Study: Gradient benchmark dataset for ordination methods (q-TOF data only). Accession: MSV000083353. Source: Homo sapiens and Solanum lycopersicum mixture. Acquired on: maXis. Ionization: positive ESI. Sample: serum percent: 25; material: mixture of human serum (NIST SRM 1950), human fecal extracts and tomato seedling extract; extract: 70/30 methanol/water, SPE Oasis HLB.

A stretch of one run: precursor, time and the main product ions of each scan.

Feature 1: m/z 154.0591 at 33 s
80.049(7)|108.044(100)|109.047(7)|136.039(21)

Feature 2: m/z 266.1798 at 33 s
105.034(4)|112.112(20)|122.071(9)|123.043(100)|
124.046(6)|124.084(3)|129.139(5)|136.061(11)|
145.029(6)|150.075(5)|163.041(5)|165.054(8)|
166.056(3)|177.055(5)|222.114(39)|223.115(7)

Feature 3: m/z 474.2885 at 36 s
123.044(9)|165.057(7)|222.113(100)|223.115(15)|
236.132(6)|293.187(5)

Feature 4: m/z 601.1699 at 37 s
84.085(19)|127.041(14)|216.124(26)|247.057(24)|
268.991(13)|276.058(14)|279.028(46)|298.042(16)|
311.052(63)|313.071(14)|335.206(15)|337.207(15)|
339.223(16)|389.059(16)|431.077(41)|449.080(100)|
450.090(37)|465.033(14)

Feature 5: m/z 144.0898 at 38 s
89.037(12)|91.054(20)|102.048(10)|108.040(7)|
115.054(100)|116.061(37)|117.062(55)|118.066(27)|
122.044(6)|126.046(10)|127.054(12)|128.049(18)|
129.054(11)|142.067(16)

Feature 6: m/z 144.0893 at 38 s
89.036(13)|90.044(9)|91.053(19)|103.053(7)|
115.054(100)|116.060(37)|117.058(54)|118.063(10)|
127.054(18)|128.049(8)|142.065(26)

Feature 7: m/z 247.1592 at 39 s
115.031(3)|115.057(10)|117.054(3)|118.064(69)|
119.069(8)|130.064(4)|142.064(23)|143.072(27)|
144.081(36)|146.059(100)|147.064(9)|155.065(5)|
156.078(5)|162.965(3)|170.060(26)|171.057(8)|
175.077(3)|188.070(40)|189.079(4)|190.120(6)

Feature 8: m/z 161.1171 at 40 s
91.055(7)|103.054(5)|115.054(30)|116.059(7)|
117.067(32)|118.067(3)|127.052(6)|128.050(6)|
142.065(8)|143.073(67)|144.081(100)|145.084(14)|
155.060(14)

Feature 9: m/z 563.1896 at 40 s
107.049(45)|119.049(50)|123.042(32)|139.038(48)|
147.045(100)|148.047(19)|151.039(33)|171.044(19)|
179.034(20)|187.074(17)|189.055(42)|213.054(16)|
227.070(24)|231.068(54)|233.044(16)|255.065(40)|
273.079(43)|275.057(37)|285.077(24)|287.058(44)|
291.083(25)|409.101(20)

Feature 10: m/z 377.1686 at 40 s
99.046(4)|120.085(3)|123.045(5)|133.972(4)|
172.086(15)|187.015(3)|192.994(5)|198.066(7)|
199.068(5)|199.091(3)|200.082(6)|209.081(3)|
210.961(5)|216.077(15)|217.084(4)|218.094(6)|
243.089(100)|244.095(11)|255.066(4)|287.944(3)|
355.189(5)|360.142(5)

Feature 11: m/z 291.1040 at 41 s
95.050(6)|97.028(3)|111.045(6)|115.055(10)|
119.048(9)|123.044(95)|124.048(4)|137.021(3)|
139.039(100)|140.043(15)|143.050(12)|147.043(35)|
148.049(5)|151.040(6)|161.060(18)|162.061(3)|
163.041(4)|179.072(16)|189.056(14)|207.064(17)

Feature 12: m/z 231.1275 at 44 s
118.062(6)|129.067(7)|130.063(26)|142.069(10)|
143.073(100)|144.078(33)|145.086(10)|146.065(6)|
154.065(10)|155.061(6)|156.081(13)|157.091(8)|
158.097(94)|159.098(24)|166.909(6)|167.074(14)|
168.080(37)|170.096(8)|185.109(6)|188.072(8)|
189.114(7)|201.048(6)

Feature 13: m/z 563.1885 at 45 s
107.048(43)|119.049(28)|123.044(30)|139.039(50)|
147.044(100)|151.038(22)|165.054(14)|167.034(27)|
171.044(17)|179.034(18)|189.054(25)|231.066(45)|
243.067(16)|245.082(20)|255.066(40)|257.046(15)|
273.076(38)|275.057(29)|285.075(17)|287.056(50)|
291.087(19)|409.092(14)

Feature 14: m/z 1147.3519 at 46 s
273.077(7)|275.051(3)|292.094(4)|563.160(3)|
582.132(3)|585.064(5)|585.137(100)|586.143(37)|
587.148(10)

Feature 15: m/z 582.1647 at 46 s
107.051(24)|123.043(34)|139.039(75)|147.045(22)|
189.054(20)|231.068(23)|232.070(20)|257.046(90)|
273.074(25)|287.055(67)|295.052(57)|297.046(30)|
347.045(20)|365.057(24)|391.080(20)|409.094(39)|
410.106(22)|431.060(28)|433.092(100)|449.081(21)|
467.074(21)|558.010(24)

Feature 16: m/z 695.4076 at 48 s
119.053(6)|221.134(9)|222.112(100)|223.118(7)|
231.075(8)|232.125(6)|293.188(49)|294.192(8)|
457.231(11)|474.244(11)|513.293(7)|531.324(7)|
622.029(16)|653.966(6)|693.299(8)|693.342(10)

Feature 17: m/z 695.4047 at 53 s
221.124(5)|222.112(100)|223.118(15)|293.187(34)|
294.190(9)|457.240(8)|474.263(4)|513.309(6)|
531.267(3)|531.319(5)|532.329(3)|622.020(3)|
693.337(5)

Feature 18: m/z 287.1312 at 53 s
105.034(23)|105.070(10)|119.049(13)|145.077(24)|
150.083(8)|158.085(21)|168.103(100)|170.070(11)|
172.087(96)|173.107(86)|189.104(10)|190.106(10)|
198.069(18)|198.101(19)|199.081(9)|200.080(15)|
216.075(53)|216.113(13)|217.075(16)|243.089(92)|
244.102(32)|272.135(11)

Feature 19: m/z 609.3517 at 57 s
202.057(72)|303.049(100)|336.147(82)|411.981(72)|
486.468(76)

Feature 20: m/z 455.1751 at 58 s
107.049(40)|123.045(6)|139.043(4)|181.061(8)|
199.077(100)|200.080(14)|201.077(3)|239.072(20)|
255.070(6)|292.071(3)|314.106(3)|349.103(8)|
362.115(3)|390.180(3)

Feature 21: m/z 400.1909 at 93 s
115.960(12)|117.957(6)|133.970(29)|150.957(5)|
151.981(14)|196.076(5)|221.109(100)|222.108(28)|
229.929(6)|245.943(7)|247.126(11)|247.936(11)|
248.983(5)|269.080(7)|299.982(6)|311.953(6)|
331.949(7)|339.226(8)|352.201(14)|373.967(10)|
395.972(10)|398.159(5)

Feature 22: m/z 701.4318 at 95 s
77.042(21)|337.206(29)|339.220(27)|602.017(23)|
644.010(100)

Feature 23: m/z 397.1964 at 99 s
115.957(7)|117.070(9)|131.971(7)|133.970(21)|
144.079(12)|145.085(6)|151.981(16)|162.090(6)|
164.071(12)|190.086(100)|191.087(8)|221.109(11)|
247.939(8)|248.100(6)|266.109(17)|280.143(6)|
337.209(6)|339.216(13)|351.169(85)|352.178(9)|
357.230(7)|373.961(9)

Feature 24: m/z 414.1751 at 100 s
159.971(4)|172.095(6)|216.062(4)|221.016(4)|
221.108(100)|222.114(18)|223.104(4)|245.013(4)|
247.126(17)|248.125(4)|311.842(5)|331.213(7)|
337.173(4)|337.203(4)|366.182(16)|367.188(5)

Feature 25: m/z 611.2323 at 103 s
153.016(13)|171.026(11)|177.055(13)|179.034(5)|
195.030(9)|245.049(9)|263.057(8)|303.087(100)|
304.092(14)|305.092(4)

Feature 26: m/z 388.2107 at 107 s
99.977(5)|105.071(5)|112.087(7)|121.063(7)|
133.064(33)|149.058(5)|173.058(5)|191.069(100)|
193.075(5)|202.112(7)|215.080(6)|216.120(8)|
221.091(11)|225.077(5)|243.093(7)|244.101(5)|
343.983(6)|349.022(6)|353.149(17)|354.156(6)|
370.175(9)|371.162(7)

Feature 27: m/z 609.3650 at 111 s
129.100(4)|165.055(7)|187.097(4)|189.139(5)|
207.151(14)|222.113(100)|223.115(19)|293.191(16)|
294.156(3)|294.189(4)|303.090(3)|371.197(6)|
372.201(4)|427.214(3)|427.278(7)|446.126(4)|
591.326(4)|592.299(4)

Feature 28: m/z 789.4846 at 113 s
207.061(86)|294.108(78)|301.076(94)|622.015(100)|
727.945(88)

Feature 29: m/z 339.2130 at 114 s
136.076(81)|137.082(5)|151.043(4)|164.072(100)|
165.074(20)|199.091(4)|215.090(4)|233.089(4)|
337.200(5)

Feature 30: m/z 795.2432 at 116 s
110.073(44)|155.084(11)|212.102(10)|213.091(11)|
263.138(100)|264.144(35)|280.142(15)|283.149(10)|
310.140(28)|311.135(28)|322.158(14)|382.185(10)|
400.208(10)|415.201(11)|421.180(12)|464.208(23)|
527.767(10)|582.029(11)|602.024(15)|705.316(10)|
729.927(18)|793.347(13)

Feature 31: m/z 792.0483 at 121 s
110.071(43)|111.079(8)|126.054(7)|143.079(8)|
155.080(15)|213.088(14)|263.140(100)|264.142(14)|
283.140(15)|310.145(23)|311.136(7)|372.172(8)|
382.201(7)|400.191(7)|415.212(9)|423.169(6)|
464.214(11)|492.217(10)|527.744(8)|602.023(12)|
705.353(8)|729.930(9)

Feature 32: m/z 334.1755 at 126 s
103.052(5)|109.069(5)|130.065(100)|131.070(9)|
144.081(30)|145.063(6)|146.062(5)|147.078(7)|
150.090(8)|153.007(5)|192.102(8)|210.103(9)|
214.052(8)|214.081(5)|226.087(5)|227.113(6)|
240.095(15)|247.100(6)|249.090(5)|255.120(9)|
276.072(5)|329.201(7)

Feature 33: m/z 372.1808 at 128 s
148.050(45)|148.089(12)|149.052(4)|176.082(100)|
177.085(8)|209.084(3)|247.931(4)

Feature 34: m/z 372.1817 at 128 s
148.051(49)|148.087(15)|176.083(100)|177.086(6)

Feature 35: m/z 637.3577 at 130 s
139.039(3)|271.142(3)|343.165(36)|344.174(100)|
345.141(3)|345.179(29)|346.176(4)|469.259(13)|
512.237(14)|513.246(5)|582.008(3)|602.031(12)

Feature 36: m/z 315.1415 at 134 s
105.069(19)|107.047(39)|108.052(8)|119.049(5)|
121.062(8)|123.044(50)|133.064(100)|134.065(5)|
145.065(52)|149.059(48)|150.062(6)|159.079(10)|
161.061(26)|162.066(6)|165.058(8)|175.071(6)|
177.056(10)|207.078(5)|233.095(8)|261.095(7)|
264.081(7)|279.100(11)

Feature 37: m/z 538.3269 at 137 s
86.099(56)|95.051(48)|112.112(49)|133.086(100)|
166.089(51)|175.116(77)|207.118(57)|227.129(92)|
233.087(47)|251.083(62)|277.096(79)|287.147(69)|
293.055(47)|453.736(48)|481.267(75)|535.799(74)

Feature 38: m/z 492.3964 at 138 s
128.070(17)|299.237(3)|474.358(100)|475.361(29)|
476.364(6)

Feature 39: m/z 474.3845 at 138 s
128.070(100)|129.077(13)|137.058(14)|145.100(17)|
147.117(20)|178.085(12)|180.106(11)|201.125(13)|
270.079(14)|281.071(12)|286.163(13)|299.240(14)|
311.107(12)|345.179(20)|346.132(12)|346.178(49)|
347.188(28)|393.112(12)|396.337(11)|456.347(27)|
471.271(30)|472.207(16)

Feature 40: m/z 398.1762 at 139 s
115.959(5)|133.970(15)|172.102(10)|210.041(12)|
219.089(3)|221.110(28)|222.111(6)|247.124(8)|
253.040(3)|253.080(100)|254.087(14)|255.079(5)|
270.067(3)|279.098(35)|331.962(3)|377.142(8)

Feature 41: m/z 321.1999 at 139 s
108.080(92)|109.085(8)|122.097(4)|126.091(17)|
134.095(7)|136.076(81)|137.080(9)|150.091(100)|
151.095(14)|168.103(54)|169.104(9)|178.087(32)|
179.091(4)|196.097(22)|197.102(3)|233.166(10)|
261.160(6)|275.176(4)

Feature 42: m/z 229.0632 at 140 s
127.053(3)|128.061(44)|129.068(18)|130.073(4)|
131.050(15)|139.054(19)|145.066(5)|155.058(10)|
157.065(100)|158.068(14)|168.057(7)|173.061(7)|
183.043(3)|184.052(17)|185.060(36)|186.065(6)|
195.056(4)|200.048(3)

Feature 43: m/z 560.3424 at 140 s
89.058(45)|133.087(97)|147.048(29)|167.081(31)|
177.115(100)|188.104(33)|229.053(79)|230.051(37)|
240.127(27)|251.084(35)|281.119(28)|321.126(27)|
323.027(66)|324.042(26)|335.168(50)|367.155(27)|
377.131(27)|521.994(28)|525.290(35)|557.802(52)|
558.379(30)|558.792(27)

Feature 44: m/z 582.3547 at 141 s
89.058(25)|133.087(100)|134.088(23)|144.080(25)|
147.042(23)|165.054(20)|177.110(59)|188.104(26)|
199.089(23)|221.140(28)|229.052(28)|232.130(21)|
277.108(23)|283.177(40)|284.182(19)|329.988(21)|
507.272(21)|558.017(42)|579.319(64)|579.815(87)|
580.317(58)|580.817(24)

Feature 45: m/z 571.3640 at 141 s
87.041(7)|89.059(36)|133.086(100)|135.103(8)|
144.077(11)|177.113(80)|188.099(9)|199.098(7)|
202.110(10)|221.138(22)|229.050(13)|239.145(10)|
243.120(7)|283.173(23)|287.151(9)|331.169(8)|
391.193(9)|393.213(7)|435.219(10)|479.253(8)|
567.290(9)|569.312(9)

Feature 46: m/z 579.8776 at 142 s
89.056(13)|126.129(11)|133.087(50)|144.077(13)|
147.116(16)|160.120(8)|161.132(34)|177.113(37)|
221.143(16)|255.212(100)|256.217(20)|273.225(17)|
277.101(12)|283.174(10)|435.216(10)|435.272(25)|
523.262(9)|560.341(9)|560.387(51)|561.397(20)|
569.317(9)|577.342(13)

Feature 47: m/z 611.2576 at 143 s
251.075(3)|263.118(14)|277.094(4)|291.117(24)|
292.110(4)|323.137(3)|449.170(100)|450.178(32)|
451.172(6)

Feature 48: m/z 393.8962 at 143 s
107.047(11)|108.091(6)|133.064(12)|149.018(5)|
189.043(8)|207.053(11)|227.067(6)|229.046(10)|
233.067(9)|241.087(6)|245.043(25)|251.081(13)|
257.044(100)|258.048(14)|259.068(6)|269.042(9)|
270.973(5)|277.090(14)|335.148(6)|353.961(5)|
377.101(39)|378.108(10)

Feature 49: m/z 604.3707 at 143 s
133.086(100)|144.076(47)|166.091(22)|177.113(77)|
178.115(15)|188.102(33)|221.139(22)|479.246(16)|
595.341(15)|601.323(49)|601.830(62)|602.329(24)

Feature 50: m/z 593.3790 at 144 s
89.058(32)|133.085(100)|134.090(14)|144.078(18)|
177.114(87)|178.116(9)|199.098(7)|221.138(34)|
283.181(9)|285.075(73)|286.081(12)|287.094(15)|
316.117(48)|317.115(8)|344.179(7)|347.168(7)|
419.227(9)|441.205(13)|450.156(7)|468.168(10)|
481.260(11)|523.267(8)

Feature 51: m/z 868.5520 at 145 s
866.488(100)

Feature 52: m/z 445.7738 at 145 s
85.028(3)|98.095(11)|207.056(5)|233.068(5)|
251.080(7)|277.097(5)|398.342(100)|399.346(34)|
400.347(4)

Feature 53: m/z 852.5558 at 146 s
850.494(100)

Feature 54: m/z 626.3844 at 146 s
133.086(8)|144.077(3)|177.112(7)|478.994(4)|
540.004(3)|541.009(10)|559.019(5)|622.028(4)|
623.031(100)|624.035(34)

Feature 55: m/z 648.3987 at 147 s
89.058(27)|133.086(100)|144.077(67)|166.091(27)|
177.113(73)|188.105(30)|221.139(32)|645.356(37)|
645.860(46)|646.356(33)

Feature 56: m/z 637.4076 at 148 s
87.043(6)|89.058(30)|133.086(100)|134.087(9)|
144.077(11)|177.113(66)|178.119(9)|188.103(7)|
221.139(35)|283.176(13)|309.192(7)|331.167(8)|
347.168(5)|375.201(5)|391.189(5)|463.249(7)|
479.249(6)|551.308(5)|567.300(6)|602.018(6)|
611.326(6)|613.348(6)

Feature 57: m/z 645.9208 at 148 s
87.043(8)|89.059(39)|102.067(12)|133.086(97)|
144.079(23)|166.091(26)|175.096(10)|177.113(100)|
178.113(10)|188.106(26)|199.096(9)|221.137(22)|
232.131(9)|239.144(10)|283.177(28)|287.144(10)|
327.209(11)|437.238(8)|567.302(11)|569.311(11)|
613.337(11)|644.009(8)

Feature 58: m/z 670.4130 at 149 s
89.059(24)|133.086(100)|144.077(77)|166.090(43)|
177.113(95)|188.104(29)|210.117(21)|221.140(36)|
667.367(66)|667.864(66)|668.368(38)

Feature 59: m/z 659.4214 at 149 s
89.059(22)|117.092(6)|133.086(100)|134.090(9)|
144.077(12)|166.093(6)|175.093(5)|177.112(73)|
178.114(6)|199.090(4)|221.141(23)|239.151(6)|
243.123(4)|265.164(4)|283.175(14)|331.172(6)|
419.221(4)|525.287(4)|551.298(4)|567.300(6)|
655.348(4)|657.370(7)

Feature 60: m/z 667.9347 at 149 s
89.059(29)|133.085(100)|134.089(13)|144.078(56)|
166.090(31)|175.096(8)|177.112(78)|188.103(36)|
210.115(9)|221.137(33)|283.176(15)|375.199(6)|
435.221(6)|523.280(8)|569.315(7)|595.334(6)|
613.341(8)|622.029(9)|655.343(7)|657.359(7)

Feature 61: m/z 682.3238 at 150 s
147.044(8)|175.040(4)|177.054(4)|179.070(13)|
207.066(33)|208.069(3)|221.081(100)|222.084(12)|
403.139(3)|623.211(6)

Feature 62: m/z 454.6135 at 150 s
89.059(38)|107.050(17)|133.086(85)|174.072(10)|
177.112(57)|181.042(12)|189.045(9)|199.076(100)|
200.078(14)|207.054(35)|221.139(22)|233.070(11)|
251.082(38)|255.075(11)|277.097(25)|287.147(9)|
305.159(16)|321.124(11)|331.171(11)|349.183(19)|
393.209(27)|437.242(29)

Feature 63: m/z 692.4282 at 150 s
133.085(100)|144.077(57)|166.091(40)|177.112(65)|
188.105(40)|221.139(26)|689.380(75)|689.885(63)|
690.384(47)
